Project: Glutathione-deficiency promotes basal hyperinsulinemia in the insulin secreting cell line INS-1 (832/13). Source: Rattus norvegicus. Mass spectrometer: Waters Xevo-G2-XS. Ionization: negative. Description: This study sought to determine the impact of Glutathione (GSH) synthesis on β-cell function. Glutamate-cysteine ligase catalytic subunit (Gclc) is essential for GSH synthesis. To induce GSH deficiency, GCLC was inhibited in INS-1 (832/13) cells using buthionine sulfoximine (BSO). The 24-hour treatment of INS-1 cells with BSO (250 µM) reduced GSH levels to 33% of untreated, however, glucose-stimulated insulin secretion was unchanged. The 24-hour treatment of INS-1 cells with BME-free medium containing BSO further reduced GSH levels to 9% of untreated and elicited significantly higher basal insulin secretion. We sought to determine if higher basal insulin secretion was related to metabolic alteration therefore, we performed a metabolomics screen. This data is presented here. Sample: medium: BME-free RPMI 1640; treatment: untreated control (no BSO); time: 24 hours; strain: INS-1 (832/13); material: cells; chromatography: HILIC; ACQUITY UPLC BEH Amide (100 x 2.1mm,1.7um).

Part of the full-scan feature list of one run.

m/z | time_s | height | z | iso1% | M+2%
757.028 | 308 | 5.9e3 | - | - | -
1194.047 | 308 | 8.3e4 | 1 | 35 | -
703.027 | 308 | 7.7e4 | 1 | 14 | -
1098.028 | 308 | 1.9e4 | - | - | -
935.022 | 308 | 9.0e3 | - | - | -
1002.002 | 308 | 6.4e3 | - | - | -
1180.032 | 309 | 2.0e4 | - | - | -
1165.022 | 309 | 1.2e4 | - | - | -
714.938 | 309 | 8.0e3 | - | - | -
1026.021 | 309 | 7.8e3 | - | - | -
1017.027 | 309 | 7.4e3 | - | - | -
263.096 | 310 | 1.4e4 | - | - | -
675.024 | 310 | 8.0e3 | - | - | -
147.066 | 310 | 1.3e4 | - | - | -
800.050 | 310 | 2.7e4 | 1 | 25 | -
950.043 | 310 | 8.0e3 | - | - | -
1196.052 | 310 | 6.4e3 | - | - | -
233.084 | 311 | 8.7e3 | - | - | -
947.346 | 311 | 8.5e3 | - | - | -
718.046 | 311 | 4.1e4 | 1 | 19 | -
797.558 | 311 | 8.2e4 | - | - | -
307.027 | 311 | 6.9e4 | - | - | -
879.588 | 311 | 4.4e4 | - | - | -
1125.395 | 311 | 4.1e4 | - | - | -
879.728 | 311 | 6.3e3 | - | - | -
716.805 | 312 | 5.6e4 | - | - | -
716.659 | 312 | 3.8e4 | - | - | -
552.701 | 312 | 3.1e4 | - | - | -
961.617 | 312 | 2.3e4 | - | - | -
225.021 | 312 | 1.6e4 | - | - | -
1043.642 | 312 | 8.9e3 | - | - | -
719.043 | 312 | 6.4e3 | - | - | -
444.980 | 312 | 5.8e3 | - | - | -
797.692 | 312 | 1.9e4 | - | - | -
1000.996 | 312 | 1.2e4 | - | - | -
1043.380 | 312 | 8.4e4 | - | - | -
1113.046 | 312 | 3.0e4 | 1 | 22 | -
964.056 | 312 | 2.4e4 | - | - | -
786.033 | 312 | 8.4e3 | - | - | -
1181.024 | 312 | 6.7e3 | - | - | -
1166.036 | 312 | 6.3e3 | 1 | 77 | -
1084.002 | 312 | 5.8e3 | - | - | -
949.039 | 313 | 4.4e4 | - | - | -
308.030 | 313 | 5.8e3 | - | - | -
919.004 | 313 | 1.3e4 | - | - | -
868.034 | 313 | 8.0e3 | - | - | -
1032.045 | 313 | 7.4e3 | - | - | -
1181.037 | 313 | 6.1e3 | - | - | -
470.539 | 313 | 1.2e4 | - | - | -
675.026 | 313 | 7.6e3 | - | - | -
1101.003 | 314 | 2.6e4 | 1 | 29 | 20
1183.005 | 314 | 2.4e4 | 1 | 38 | -
1122.985 | 314 | 1.5e4 | 1 | 33 | -
1040.979 | 314 | 1.1e4 | 1 | 35 | -
388.391 | 314 | 2.5e4 | - | - | -
1019.001 | 314 | 2.1e4 | 1 | 31 | 22
306.199 | 314 | 1.8e4 | - | - | -
225.025 | 314 | 1.6e4 | - | - | -
854.994 | 314 | 1.5e4 | 1 | 27 | 20
1137.007 | 314 | 1.2e4 | - | - | -
1168.990 | 314 | 1.1e4 | - | - | -
1004.983 | 314 | 8.4e3 | - | - | -
223.170 | 314 | 6.6e4 | - | - | -
936.995 | 314 | 1.8e4 | - | - | -
772.990 | 314 | 1.3e4 | 1 | 23 | -
958.980 | 314 | 7.2e3 | - | - | -
59.014 | 315 | 2.0e4 | - | - | -
1055.002 | 315 | 1.3e4 | 1 | 29 | -
972.990 | 315 | 1.2e4 | - | - | -
862.000 | 315 | 7.0e3 | - | - | -
1160.994 | 315 | 6.5e3 | - | - | -
1153.993 | 315 | 6.1e3 | - | - | -
996.986 | 315 | 9.5e3 | - | - | -
955.982 | 315 | 7.9e3 | - | - | -
1078.990 | 315 | 7.5e3 | - | - | -
1037.984 | 315 | 7.3e3 | - | - | -
1071.986 | 315 | 7.1e3 | 1 | 53 | -
1119.988 | 315 | 6.2e3 | - | - | -
427.016 | 315 | 6.3e4 | 1 | 10 | -
509.018 | 315 | 5.8e4 | 1 | 12 | -
1090.976 | 315 | 5.6e4 | 1 | 25 | 12
1172.979 | 315 | 5.3e4 | 1 | 26 | -
410.985 | 315 | 4.9e4 | 1 | 9 | -
492.988 | 315 | 4.6e4 | 1 | 11 | -
1008.972 | 315 | 4.4e4 | 1 | 24 | 16
263.010 | 315 | 1.8e4 | - | - | -
1024.978 | 315 | 9.6e3 | - | - | -
914.982 | 315 | 9.5e3 | 1 | 29 | -
957.981 | 315 | 7.8e3 | - | - | -
1037.995 | 315 | 6.2e3 | - | - | -
560.976 | 316 | 3.9e4 | 1 | 12 | -
591.017 | 316 | 3.5e4 | 1 | 17 | -
1158.964 | 316 | 3.1e4 | 1 | 30 | -
926.966 | 316 | 2.5e4 | 1 | 25 | 24
942.980 | 316 | 1.2e4 | - | - | -
832.980 | 316 | 1.2e4 | 2 | 51 | -
750.977 | 316 | 1.2e4 | - | - | -
791.977 | 316 | 1.1e4 | 2 | 50 | -
873.980 | 316 | 9.6e3 | - | - | -
907.978 | 316 | 8.6e3 | 2 | 55 | -
948.986 | 316 | 8.5e3 | - | - | -
989.982 | 316 | 7.3e3 | - | - | -
1030.988 | 316 | 7.3e3 | - | - | -
1049.963 | 316 | 6.0e3 | - | - | -
967.968 | 316 | 5.9e3 | - | - | -
642.980 | 316 | 8.1e4 | 1 | 13 | 5
792.972 | 316 | 3.5e4 | 1 | 16 | 8
874.976 | 316 | 3.5e4 | 1 | 21 | -
1076.958 | 316 | 3.1e4 | 1 | 25 | -
825.974 | 316 | 1.2e4 | 1 | 26 | -
866.972 | 316 | 1.0e4 | - | - | -
743.969 | 316 | 1.0e4 | - | - | -
1144.953 | 316 | 9.6e3 | 1 | 35 | 40
818.966 | 316 | 7.5e3 | - | - | -
919.960 | 316 | 7.2e3 | - | - | -
709.973 | 316 | 7.1e3 | - | - | -
900.969 | 316 | 6.6e3 | - | - | -
859.967 | 316 | 6.4e3 | - | - | -
885.966 | 316 | 6.3e3 | - | - | -
1001.963 | 316 | 6.2e3 | - | - | -
710.969 | 316 | 3.1e4 | 1 | 14 | -
994.955 | 316 | 2.3e4 | 1 | 24 | -
628.962 | 316 | 1.8e4 | - | - | -
495.002 | 316 | 1.4e4 | - | - | -
860.982 | 316 | 1.2e4 | - | - | -
1062.945 | 316 | 1.2e4 | 1 | 26 | -
1144.943 | 316 | 1.1e4 | 1 | 30 | -
291.178 | 316 | 1.1e4 | - | - | -
777.964 | 316 | 7.8e3 | - | - | -
980.944 | 316 | 7.7e3 | - | - | -
345.013 | 317 | 5.7e4 | 1 | 9 | -
263.013 | 317 | 1.8e4 | - | - | -
912.952 | 317 | 1.3e4 | - | - | -
844.963 | 317 | 1.1e4 | 1 | 32 | 47
778.977 | 317 | 1.0e4 | - | - | -
754.995 | 317 | 1.0e4 | - | - | -
733.027 | 317 | 7.1e3 | - | - | -
546.960 | 317 | 6.4e3 | - | - | -
323.014 | 317 | 2.6e4 | - | - | -
141.291 | 317 | 2.0e4 | - | - | -
405.017 | 317 | 1.9e4 | - | - | -
328.983 | 317 | 1.6e4 | - | - | -
487.019 | 317 | 1.6e4 | - | - | -
569.021 | 317 | 1.5e4 | - | - | -
413.000 | 317 | 1.2e4 | - | - | -
478.971 | 317 | 1.1e4 | - | - | -
396.970 | 317 | 1.1e4 | - | - | -
651.026 | 317 | 1.0e4 | - | - | -
696.974 | 317 | 7.9e3 | - | - | -
830.946 | 317 | 6.9e3 | - | - | -
837.952 | 317 | 5.8e3 | - | - | -
762.959 | 317 | 5.7e3 | - | - | -
330.998 | 318 | 8.7e3 | - | - | -
518.025 | 318 | 2.9e4 | 1 | 13 | 9
600.029 | 318 | 1.9e4 | - | - | -
586.013 | 318 | 1.7e4 | - | - | -
442.129 | 318 | 1.3e4 | 1 | 19 | -
682.034 | 318 | 1.3e4 | - | - | -
668.016 | 318 | 1.2e4 | - | - | -
571.997 | 318 | 8.7e3 | - | - | -
750.021 | 318 | 8.2e3 | - | - | -
654.001 | 318 | 7.1e3 | - | - | -
524.132 | 318 | 6.6e3 | - | - | -
764.033 | 318 | 5.7e3 | - | - | -
436.024 | 319 | 4.5e4 | 1 | 10 | 7
354.020 | 319 | 4.1e4 | 1 | 9 | -
422.007 | 319 | 3.0e4 | 1 | 11 | -
360.127 | 319 | 2.9e4 | 1 | 14 | -
504.010 | 319 | 2.1e4 | - | - | -
489.994 | 319 | 8.8e3 | - | - | -
401.095 | 319 | 8.7e3 | 1 | 22 | -
428.115 | 319 | 6.3e3 | - | - | -
270.097 | 319 | 5.9e3 | - | - | -
190.014 | 319 | 8.6e4 | 1 | 5 | 4
319.094 | 319 | 5.7e4 | 1 | 12 | 5
340.005 | 319 | 2.2e4 | - | - | -
272.018 | 319 | 1.4e4 | - | - | -
407.991 | 319 | 1.1e4 | - | - | -
346.110 | 319 | 1.1e4 | - | - | -
112.984 | 319 | 1.1e4 | - | - | -
211.075 | 319 | 9.6e3 | - | - | -
403.016 | 319 | 6.9e3 | - | - | -
325.988 | 319 | 6.7e3 | - | - | -
158.081 | 319 | 6.1e3 | - | - | -
485.017 | 319 | 6.1e3 | - | - | -
108.010 | 319 | 4.8e4 | - | - | -
175.998 | 319 | 3.4e4 | - | - | -
368.092 | 319 | 1.7e4 | - | - | -
278.124 | 319 | 1.1e4 | - | - | -
409.125 | 319 | 7.0e3 | - | - | -
246.981 | 319 | 1.3e4 | - | - | -
221.031 | 319 | 7.9e3 | - | - | -
281.106 | 320 | 6.7e3 | - | - | -
263.096 | 321 | 1.6e4 | - | - | -
134.046 | 322 | 3.4e4 | - | - | -
506.123 | 322 | 7.3e3 | 1 | 25 | -
424.121 | 322 | 3.3e4 | 1 | 18 | 5
416.051 | 322 | 1.1e4 | - | - | -
334.049 | 322 | 1.1e4 | 1 | 12 | -
410.104 | 322 | 9.8e3 | 1 | 22 | -
156.026 | 322 | 8.1e3 | - | - | -
420.116 | 322 | 6.5e3 | 1 | 20 | -
498.054 | 322 | 6.2e3 | 1 | 17 | 11
342.119 | 322 | 7.1e4 | 1 | 15 | 3
170.042 | 322 | 4.5e4 | 1 | 6 | 4
88.039 | 322 | 2.3e4 | 1 | 4 | 4
222.076 | 322 | 1.9e4 | - | - | -
298.129 | 322 | 1.7e4 | 1 | 18 | -
199.068 | 322 | 8.0e3 | - | - | -
469.164 | 323 | 1.2e4 | 1 | 21 | 10
157.061 | 323 | 6.6e3 | - | - | -
294.064 | 323 | 7.6e4 | 1 | 11 | 5
376.068 | 323 | 1.2e4 | 1 | 16 | 9
242.040 | 324 | 6.6e3 | - | - | -
374.092 | 324 | 9.2e3 | 1 | 17 | -
549.196 | 324 | 5.6e3 | - | - | -
322.068 | 325 | 2.1e4 | - | - | -
196.993 | 325 | 1.8e4 | - | - | -
347.073 | 325 | 1.5e4 | - | - | -
165.040 | 325 | 1.1e4 | - | - | -
248.970 | 325 | 9.8e3 | - | - | -
390.141 | 325 | 1.5e4 | 1 | 16 | -
150.041 | 325 | 1.5e4 | 1 | 9 | 24
255.232 | 325 | 7.1e3 | - | - | -
180.065 | 325 | 7.0e3 | - | - | -
310.109 | 325 | 6.3e3 | - | - | -
515.318 | 325 | 5.6e3 | 1 | 31 | -
172.957 | 325 | 3.5e4 | - | - | -
283.111 | 325 | 3.1e4 | - | - | -
154.946 | 325 | 2.1e4 | - | - | -
215.038 | 325 | 1.7e4 | 1 | 8 | -
130.060 | 325 | 1.3e4 | - | - | -
232.925 | 325 | 1.2e4 | - | - | -
442.166 | 325 | 9.5e3 | - | - | -
116.070 | 325 | 9.4e3 | 1 | 7 | -
287.122 | 325 | 6.1e3 | - | - | -
135.029 | 325 | 5.9e3 | - | - | -
198.048 | 325 | 5.6e3 | - | - | -
286.061 | 326 | 1.7e4 | - | - | -
281.106 | 326 | 8.1e3 | - | - | -
406.181 | 326 | 7.2e3 | 1 | 21 | -
187.108 | 327 | 5.9e3 | - | - | -
223.017 | 327 | 1.5e4 | - | - | -
446.061 | 329 | 5.7e3 | - | - | -
248.970 | 329 | 9.9e3 | - | - | -
282.058 | 329 | 9.3e3 | - | - | -
364.060 | 329 | 8.0e3 | 1 | 15 | -
505.098 | 329 | 6.8e3 | 1 | 25 | -
341.095 | 329 | 1.9e4 | - | - | -
186.037 | 329 | 1.7e4 | - | - | -
481.183 | 329 | 1.1e4 | - | - | -
423.095 | 329 | 1.1e4 | - | - | -
378.130 | 330 | 4.0e4 | 1 | 13 | -
203.027 | 330 | 3.0e4 | 1 | 7 | -
400.128 | 330 | 2.9e4 | 1 | 13 | -
341.092 | 330 | 1.9e4 | - | - | -
74.023 | 330 | 1.7e4 | - | - | -
454.184 | 330 | 1.5e4 | 1 | 27 | 10
482.130 | 330 | 1.3e4 | - | - | -
259.383 | 330 | 1.2e4 | - | - | -
263.103 | 330 | 7.8e3 | - | - | -
541.168 | 330 | 7.1e3 | - | - | -
419.163 | 330 | 6.3e3 | - | - | -
323.014 | 330 | 6.1e3 | - | - | -
268.128 | 330 | 5.7e3 | - | - | -
623.169 | 330 | 5.7e3 | 1 | 28 | -
222.034 | 330 | 5.6e3 | - | - | -
176.008 | 330 | 5.5e3 | - | - | -
382.050 | 330 | 1.4e4 | - | - | -
431.157 | 330 | 8.3e3 | 1 | 31 | -
130.086 | 330 | 7.1e3 | - | - | -
140.031 | 330 | 8.6e3 | - | - | -
212.222 | 331 | 1.2e4 | - | - | -
187.097 | 332 | 1.1e4 | - | - | -
491.234 | 332 | 7.6e3 | 1 | 28 | -
245.329 | 332 | 3.4e4 | - | - | -
386.082 | 332 | 2.1e4 | - | - | -
330.020 | 332 | 7.5e3 | - | - | -
245.326 | 332 | 3.5e4 | - | - | -
152.994 | 332 | 2.6e4 | - | - | -
248.973 | 332 | 1.2e4 | - | - | -
78.957 | 332 | 1.1e4 | - | - | -
327.045 | 332 | 9.7e3 | - | - | -
171.006 | 332 | 9.6e3 | - | - | -
513.073 | 332 | 7.4e3 | - | - | -
505.119 | 332 | 6.8e3 | 1 | 22 | -
554.090 | 333 | 1.6e4 | 1 | 15 | 8
253.087 | 333 | 1.1e4 | - | - | -
286.366 | 333 | 3.7e4 | - | - | -
218.009 | 333 | 1.7e4 | - | - | -
427.099 | 333 | 1.2e4 | 1 | 16 | -
430.157 | 334 | 4.1e4 | - | - | -
166.017 | 334 | 1.9e4 | 1 | 6 | 6
595.109 | 334 | 1.8e4 | 1 | 20 | 12
546.140 | 334 | 1.0e4 | 1 | 22 | 12
371.037 | 334 | 1.0e4 | 1 | 13 | -
268.048 | 334 | 7.9e3 | - | - | -
79.956 | 334 | 6.9e3 | - | - | -
374.092 | 335 | 8.4e3 | - | - | -
549.196 | 335 | 6.8e3 | 1 | 25 | -
292.102 | 335 | 6.3e3 | - | - | -
349.073 | 335 | 5.7e3 | - | - | -
327.085 | 335 | 1.8e4 | 1 | 28 | 9
345.078 | 335 | 8.6e4 | 1 | 12 | 24
360.136 | 336 | 2.9e4 | 1 | 17 | -
359.138 | 336 | 5.8e3 | - | - | -
413.089 | 337 | 1.1e4 | - | - | -
455.130 | 337 | 6.7e3 | 1 | 20 | -
177.040 | 338 | 4.8e4 | 1 | 7 | -
195.303 | 338 | 4.7e4 | - | - | -
336.091 | 338 | 2.3e4 | 1 | 13 | 4
129.018 | 338 | 6.3e3 | - | - | -
215.064 | 338 | 1.8e4 | - | - | -
162.029 | 338 | 2.2e4 | 1 | 12 | -
327.092 | 338 | 2.1e4 | 1 | 11 | -
156.026 | 338 | 1.9e4 | - | - | -
74.023 | 338 | 1.1e4 | - | - | -
165.040 | 339 | 2.1e4 | - | - | -
171.037 | 339 | 2.0e4 | - | - | -
232.925 | 339 | 1.4e4 | - | - | -
154.946 | 339 | 1.8e4 | - | - | -
443.185 | 339 | 5.6e3 | - | - | -
172.957 | 339 | 3.4e4 | - | - | -
237.248 | 339 | 7.1e3 | - | - | -
518.100 | 340 | 3.1e4 | 1 | 20 | 12
357.137 | 340 | 6.8e3 | 1 | 18 | -
540.081 | 340 | 6.2e3 | 1 | 24 | -
198.087 | 340 | 1.1e4 | 1 | 15 | -
301.075 | 340 | 9.4e3 | - | - | -
346.162 | 341 | 2.6e4 | 1 | 18 | -
419.182 | 341 | 2.1e4 | 1 | 20 | -
307.116 | 342 | 8.0e3 | - | - | -
242.079 | 342 | 6.0e4 | 1 | 9 | -
387.107 | 342 | 3.4e4 | 1 | 16 | 8
307.113 | 342 | 7.6e3 | - | - | -
398.122 | 342 | 6.7e3 | - | - | -
248.973 | 343 | 1.1e4 | - | - | -
196.993 | 343 | 9.9e3 | - | - | -
343.083 | 343 | 6.5e4 | 1 | 11 | -
431.124 | 343 | 1.7e4 | 1 | 22 | -
447.207 | 343 | 1.3e4 | 1 | 24 | -
371.036 | 344 | 2.6e4 | 1 | 10 | -
427.099 | 344 | 1.3e4 | 1 | 19 | -
291.118 | 344 | 1.1e4 | - | - | -
579.208 | 344 | 9.4e3 | - | - | -
377.084 | 344 | 8.7e3 | - | - | -
460.164 | 344 | 8.3e3 | - | - | -
546.139 | 344 | 2.0e4 | 1 | 21 | 13
433.054 | 344 | 1.0e4 | 1 | 14 | 13
196.027 | 344 | 7.2e3 | - | - | -
475.067 | 344 | 5.7e4 | 1 | 14 | 9
187.999 | 344 | 1.1e4 | 1 | 7 | -
218.009 | 344 | 7.9e3 | 1 | 10 | -
617.089 | 345 | 6.9e3 | 1 | 21 | 14
308.041 | 345 | 4.7e4 | 1 | 9 | 6
166.251 | 345 | 4.7e4 | - | - | -
904.161 | 345 | 4.4e4 | 1 | 25 | 18
287.372 | 345 | 2.9e4 | - | - | -
595.356 | 345 | 2.4e4 | - | - | -
79.956 | 345 | 2.3e4 | - | - | -
136.006 | 345 | 2.1e4 | 1 | 5 | -
354.047 | 345 | 1.6e4 | - | - | -
252.055 | 345 | 1.5e4 | - | - | -
268.048 | 345 | 1.4e4 | 1 | 10 | -
422.068 | 345 | 1.0e4 | - | - | -
611.081 | 345 | 7.0e3 | 1 | 20 | 21
80.964 | 345 | 9.0e3 | - | - | -
355.023 | 346 | 1.2e4 | - | - | -
341.107 | 346 | 2.8e4 | - | - | -
371.036 | 346 | 2.4e4 | - | - | -
546.139 | 346 | 2.0e4 | 1 | 20 | -
473.087 | 346 | 7.4e3 | - | - | -
502.113 | 347 | 2.3e4 | 1 | 18 | 21
535.179 | 347 | 1.5e4 | 1 | 21 | 9
377.084 | 347 | 1.1e4 | - | - | -
579.207 | 347 | 8.6e3 | 1 | 27 | 12
270.221 | 347 | 6.6e3 | - | - | -
521.100 | 347 | 2.5e4 | 1 | 19 | 11
102.055 | 347 | 1.3e4 | - | - | -
404.103 | 347 | 9.9e3 | 1 | 16 | 8
562.134 | 347 | 7.7e3 | 1 | 22 | 17
506.153 | 347 | 6.4e3 | - | - | -
253.087 | 347 | 2.7e4 | 1 | 12 | -
551.274 | 347 | 6.1e3 | - | - | -
154.946 | 348 | 1.4e4 | - | - | -
209.058 | 348 | 1.2e4 | - | - | -
94.979 | 348 | 1.0e4 | - | - | -
248.970 | 348 | 1.0e4 | - | - | -
164.037 | 348 | 9.6e3 | - | - | -
290.088 | 348 | 3.6e4 | - | - | -
172.957 | 348 | 2.6e4 | - | - | -
196.993 | 348 | 9.6e3 | 1 | 15 | 9
322.069 | 348 | 9.3e3 | - | - | -
165.018 | 348 | 7.3e3 | - | - | -
232.925 | 348 | 7.3e3 | - | - | -
355.119 | 348 | 1.6e4 | - | - | -
454.110 | 348 | 3.6e4 | 1 | 13 | 6
487.175 | 348 | 2.1e4 | - | - | -
361.115 | 348 | 2.1e4 | 1 | 18 | -
332.091 | 348 | 1.9e4 | - | - | -
